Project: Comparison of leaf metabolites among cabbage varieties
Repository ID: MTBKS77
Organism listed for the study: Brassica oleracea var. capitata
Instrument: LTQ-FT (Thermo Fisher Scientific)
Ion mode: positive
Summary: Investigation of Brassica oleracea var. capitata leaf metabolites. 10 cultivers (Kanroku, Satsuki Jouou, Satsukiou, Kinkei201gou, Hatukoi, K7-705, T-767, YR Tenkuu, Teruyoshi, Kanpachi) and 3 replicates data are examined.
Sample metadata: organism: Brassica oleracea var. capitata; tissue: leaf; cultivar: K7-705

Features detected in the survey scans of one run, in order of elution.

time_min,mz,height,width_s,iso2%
55.19,1102.636,2.6e4,30,-
55.19,540.931,2.6e4,10,-
55.19,235.185,1.9e4,13,-
55.22,641.289,1.2e4,26,-
55.24,819.418,5.5e4,34,-
55.24,1080.556,5.3e4,25,-
55.24,311.992,4.9e4,9,-
55.24,579.271,2.9e4,35,-
55.24,1081.224,2.7e4,29,-
55.24,1101.772,2.2e4,42,-
55.24,611.262,1.7e4,16,-
55.24,1123.054,1.6e4,18,-
55.24,812.405,1.3e4,10,-
55.27,811.902,3.5e4,12,-
55.27,612.290,3.4e4,35,-
55.27,818.897,1.4e4,15,-
55.27,1360.714,8.4e3,31,-
55.29,534.937,2.9e4,13,-
55.29,306.981,1.5e4,18,-
55.32,610.306,3.3e4,35,-
55.32,570.326,2.8e4,32,-
55.32,640.288,2.6e4,35,-
55.34,611.301,1.7e4,29,-
55.36,641.272,5.8e4,35,-
55.36,312.998,5.8e4,16,-
55.36,834.411,4.7e4,29,-
55.36,1123.650,4.5e4,12,-
55.36,309.986,3.3e4,13,-
55.36,657.267,2.8e4,35,-
55.36,608.275,2.2e4,35,-
55.36,1361.217,1.6e4,9,-
55.36,1118.692,1.2e4,28,-
55.36,310.996,1.2e4,18,-
55.39,311.999,3.6e4,9,-
55.39,626.345,1.7e4,19,-
55.39,540.597,1.6e4,12,-
55.39,811.944,1.6e4,17,-
55.39,555.309,1.3e4,10,-
55.39,1103.639,1.0e4,26,-
55.39,1217.522,9.3e3,9,-
55.39,309.980,7.9e3,9,-
55.41,1124.725,1.5e4,25,-
55.41,610.323,1.1e4,29,-
55.41,404.707,1.1e4,9,-
55.44,534.938,4.1e4,12,-
55.44,1104.710,2.3e4,33,-
55.44,642.276,1.8e4,13,-
55.44,267.953,1.3e4,7,-
55.44,1217.472,1.1e4,7,-
55.44,818.939,9.4e3,23,-
55.44,1280.564,9.1e3,9,-
55.46,811.442,4.3e4,35,-
55.46,313.992,3.0e4,20,-
55.46,269.948,2.6e4,19,-
55.46,610.240,2.3e4,16,-
55.46,553.263,1.7e4,12,-
55.46,497.747,1.7e4,15,-
55.46,829.392,1.4e4,19,-
55.46,533.267,1.3e4,9,-
55.46,1253.546,1.2e4,9,-
55.46,1114.524,1.1e4,9,-
55.46,1218.523,1.0e4,9,-
55.46,811.842,9.5e3,12,-
55.48,310.006,1.9e4,16,-
55.48,376.045,1.7e4,7,-
55.51,1219.565,2.9e4,33,-
55.51,1102.621,2.3e4,11,-
55.53,308.977,1.9e4,22,-
55.53,236.182,1.8e4,13,-
55.53,308.997,1.8e4,9,-
55.53,223.582,1.1e4,23,-
55.53,267.946,9.9e3,16,-
55.58,810.340,3.2e4,15,-
55.58,1123.532,1.2e4,26,-
55.60,312.998,4.7e4,15,-
55.60,818.396,3.6e4,29,-
55.60,818.369,2.3e4,19,-
55.60,265.949,1.4e4,16,-
55.73,818.397,2.8e4,8,-
55.73,310.997,1.5e4,5,-
55.73,552.356,9.8e3,10,-
55.75,608.267,1.2e4,20,-
55.78,280.006,9.6e3,9,-
55.80,818.898,1.6e4,9,-
55.80,546.279,1.3e4,12,-
55.80,609.325,9.4e3,14,-
55.80,306.980,8.8e3,23,-
55.88,810.339,5.7e4,6,-
55.88,541.282,4.7e4,8,-
55.88,1101.633,3.7e4,12,-
55.88,269.948,2.2e4,10,-
55.88,642.276,1.2e4,17,-
55.88,541.615,1.1e4,9,-
55.88,611.301,1.0e4,6,-
55.88,223.585,8.0e3,12,-
55.90,311.999,2.7e4,6,-
55.90,835.414,1.2e4,15,-
55.90,611.279,1.1e4,6,-
56.06,376.032,1.2e4,6,-
56.13,269.948,1.2e4,12,-
